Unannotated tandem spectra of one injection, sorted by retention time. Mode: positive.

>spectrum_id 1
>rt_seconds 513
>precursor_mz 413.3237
mz 413.323; i 100
mz 411.480; i 3
mz 410.472; i 10

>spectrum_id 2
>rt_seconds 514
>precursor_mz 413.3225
mz 413.324; i 100
mz 410.479; i 10
mz 55.550; i 5

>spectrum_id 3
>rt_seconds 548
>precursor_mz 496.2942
mz 496.297; i 24
mz 494.568; i 100

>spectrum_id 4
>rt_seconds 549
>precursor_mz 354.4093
mz 354.409; i 100
mz 242.283; i 5

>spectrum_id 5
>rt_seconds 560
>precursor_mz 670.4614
mz 670.455; i 100
mz 622.028; i 5
mz 389.247; i 5

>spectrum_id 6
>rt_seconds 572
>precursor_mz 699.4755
mz 699.475; i 100

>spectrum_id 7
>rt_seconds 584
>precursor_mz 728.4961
mz 728.497; i 100
mz 505.331; i 6
mz 337.104; i 17

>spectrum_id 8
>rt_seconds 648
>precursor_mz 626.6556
mz 625.038; i 6
mz 624.033; i 67
mz 623.031; i 100
mz 622.031; i 5
mz 559.020; i 5
mz 542.010; i 5
mz 541.004; i 13
mz 540.004; i 4
mz 478.991; i 4

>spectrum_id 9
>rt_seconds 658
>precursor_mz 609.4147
mz 609.414; i 100
mz 447.296; i 8
mz 310.307; i 9
mz 203.049; i 13
mz 190.901; i 8

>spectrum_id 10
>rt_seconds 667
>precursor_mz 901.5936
mz 901.597; i 100
mz 899.616; i 3
mz 899.119; i 2
mz 881.578; i 2
mz 823.537; i 2
mz 766.500; i 2
mz 765.495; i 3
mz 708.452; i 2
mz 707.451; i 3
mz 650.420; i 2
mz 649.410; i 3
mz 591.375; i 6
mz 533.330; i 3
mz 476.296; i 2
mz 475.284; i 4
mz 417.243; i 2
mz 359.208; i 2
mz 337.108; i 3
mz 229.147; i 2
mz 200.122; i 4
mz 190.904; i 2
mz 157.119; i 3
mz 117.090; i 4
mz 87.043; i 3

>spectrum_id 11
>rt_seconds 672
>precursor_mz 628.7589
mz 628.758; i 100
mz 467.800; i 4
mz 409.264; i 5
mz 389.252; i 5
mz 190.903; i 7
mz 132.104; i 4

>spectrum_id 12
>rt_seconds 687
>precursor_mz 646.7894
mz 632.423; i 16
mz 632.111; i 14
mz 467.304; i 15
mz 409.275; i 18
mz 380.243; i 14
mz 351.217; i 11
mz 338.115; i 10
mz 337.104; i 100
mz 203.054; i 10

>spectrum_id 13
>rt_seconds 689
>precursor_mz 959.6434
mz 959.641; i 100
mz 957.669; i 6
mz 957.164; i 5
mz 881.586; i 3
mz 823.539; i 4
mz 766.496; i 3
mz 765.486; i 4
mz 707.453; i 4
mz 649.413; i 7
mz 533.341; i 4
mz 475.296; i 5
mz 417.255; i 3
mz 337.104; i 5
mz 157.120; i 3

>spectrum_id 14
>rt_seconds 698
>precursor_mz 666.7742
mz 666.772; i 100
mz 652.096; i 7
mz 651.765; i 12
mz 651.442; i 9
mz 563.384; i 9
mz 510.320; i 9
mz 475.292; i 10
mz 452.794; i 7
mz 417.254; i 10
mz 365.107; i 10

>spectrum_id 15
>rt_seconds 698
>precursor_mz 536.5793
mz 536.579; i 100
mz 471.792; i 3
mz 336.808; i 3
mz 203.053; i 6
mz 135.003; i 3

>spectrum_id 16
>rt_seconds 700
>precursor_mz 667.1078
mz 667.104; i 100
mz 652.437; i 6
mz 651.787; i 4
mz 651.431; i 7
mz 621.419; i 4
mz 591.385; i 4
mz 475.295; i 7
mz 467.312; i 4
mz 452.285; i 6
mz 447.306; i 5
mz 417.247; i 5
mz 389.259; i 4

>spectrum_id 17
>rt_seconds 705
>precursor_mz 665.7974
mz 651.770; i 82
mz 621.421; i 70
mz 506.350; i 66
mz 496.830; i 100
mz 496.325; i 76
mz 467.813; i 66
mz 447.295; i 66
mz 389.254; i 78
mz 380.247; i 79
mz 191.029; i 70

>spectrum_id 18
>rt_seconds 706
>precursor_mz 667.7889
mz 667.788; i 100
mz 651.769; i 5
mz 621.420; i 3
mz 496.821; i 3
mz 438.287; i 3
mz 380.253; i 5

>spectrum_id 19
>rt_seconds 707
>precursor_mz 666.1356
mz 663.443; i 36
mz 651.792; i 40
mz 651.436; i 61
mz 607.394; i 65
mz 551.337; i 64
mz 525.853; i 52
mz 495.270; i 100
mz 447.293; i 39
mz 423.768; i 44
mz 389.259; i 53
mz 311.298; i 41
mz 186.123; i 59
mz 158.963; i 61

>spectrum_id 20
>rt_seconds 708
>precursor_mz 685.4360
mz 685.437; i 100
mz 553.335; i 1

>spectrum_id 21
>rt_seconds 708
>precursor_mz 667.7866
mz 667.787; i 100
mz 651.438; i 4
mz 608.393; i 8
mz 553.334; i 4
mz 552.331; i 9
mz 496.268; i 15
mz 495.258; i 4
mz 440.201; i 9
mz 438.288; i 4

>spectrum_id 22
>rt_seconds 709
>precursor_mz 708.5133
mz 706.120; i 7
mz 705.798; i 7
mz 705.467; i 5
mz 665.460; i 11
mz 664.459; i 55
mz 663.454; i 85
mz 609.395; i 7
mz 608.400; i 44
mz 607.391; i 100
mz 553.339; i 7
mz 552.334; i 38
mz 551.330; i 75
mz 496.272; i 28
mz 495.265; i 54
mz 439.203; i 6
mz 439.191; i 5
mz 383.143; i 4
mz 365.140; i 11

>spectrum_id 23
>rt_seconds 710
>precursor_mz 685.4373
mz 685.437; i 100

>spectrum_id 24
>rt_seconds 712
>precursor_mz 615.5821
mz 615.580; i 100

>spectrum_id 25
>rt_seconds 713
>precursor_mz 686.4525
mz 686.450; i 100
mz 684.444; i 4
mz 683.443; i 4
mz 671.438; i 4
mz 671.118; i 4
mz 670.779; i 4
mz 649.418; i 5
mz 475.294; i 6

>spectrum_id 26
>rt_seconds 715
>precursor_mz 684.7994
mz 671.452; i 51
mz 671.120; i 100
mz 670.776; i 77
mz 649.400; i 35
mz 539.351; i 37
mz 533.334; i 36
mz 475.287; i 43
mz 394.244; i 56

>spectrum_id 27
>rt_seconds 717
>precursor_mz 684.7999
mz 671.453; i 55
mz 671.114; i 100
mz 670.787; i 76
mz 649.415; i 53
mz 591.373; i 46
mz 533.326; i 52
mz 510.829; i 51
mz 510.327; i 48
mz 475.288; i 50
mz 423.270; i 66
mz 417.248; i 57
mz 365.718; i 49
mz 365.217; i 44

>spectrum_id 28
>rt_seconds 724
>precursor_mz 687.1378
mz 687.136; i 100
mz 685.440; i 19
mz 680.467; i 4
mz 679.463; i 4
mz 505.337; i 4
mz 496.333; i 5
mz 467.312; i 5
mz 447.293; i 4
mz 438.290; i 5
mz 423.266; i 4
mz 409.272; i 4

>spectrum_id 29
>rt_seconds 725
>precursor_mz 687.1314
mz 687.132; i 100
mz 685.438; i 39
mz 684.711; i 7

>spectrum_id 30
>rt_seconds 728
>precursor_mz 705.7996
mz 705.799; i 100
mz 691.476; i 4
mz 690.799; i 6
mz 690.466; i 7
mz 690.135; i 5
mz 475.296; i 7
mz 452.279; i 5
mz 423.265; i 4
mz 394.245; i 6
mz 365.135; i 13

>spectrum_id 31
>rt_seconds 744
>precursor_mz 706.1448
mz 706.152; i 100
mz 365.143; i 7

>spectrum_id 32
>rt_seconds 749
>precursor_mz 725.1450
mz 725.147; i 100
mz 709.814; i 7
mz 685.433; i 8
mz 423.259; i 6
mz 417.255; i 5

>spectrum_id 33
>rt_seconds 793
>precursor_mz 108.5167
mz 106.013; i 28
mz 102.957; i 28
mz 101.948; i 53
mz 99.949; i 37
mz 97.010; i 74
mz 90.950; i 19
mz 57.937; i 100

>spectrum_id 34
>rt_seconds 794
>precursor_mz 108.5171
mz 101.946; i 44
mz 99.947; i 51
mz 97.008; i 100
mz 88.001; i 75
mz 57.937; i 87

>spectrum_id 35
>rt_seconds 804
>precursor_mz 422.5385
mz 393.969; i 16
mz 252.910; i 24
mz 167.019; i 66
mz 149.012; i 79
mz 131.001; i 100
mz 98.974; i 33

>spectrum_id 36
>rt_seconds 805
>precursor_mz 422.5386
mz 377.012; i 12
mz 331.951; i 11
mz 319.003; i 12
mz 167.023; i 29
mz 149.012; i 100
mz 131.001; i 84
mz 119.000; i 11
mz 112.988; i 12

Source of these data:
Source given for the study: food fermentation metagenome
MS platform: maXis
Preparation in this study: Ethanol extraction of fermented liquids; C18 reversed-phase UHPLC, Bruker maXis Impact, positive polarity LC-MS/MS.
Study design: Untargeted LC-MS/MS metabolomics of commercial and homemade fermented beverages and related liquid foods (beer, wine, kombucha, spirits, kefir and others) from the Global FoodOmics project. Samples differ by product type and there is no experimental intervention.
Sample: setting: beverage; method: C18 RP-UHPLC, positive mode, maXis Impact; extract: ethanol; material: Wine_table_red; food ontology: cabernet sauvignon, red
Data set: GFOP - Food - Plate3 fermentedLQ
MassIVE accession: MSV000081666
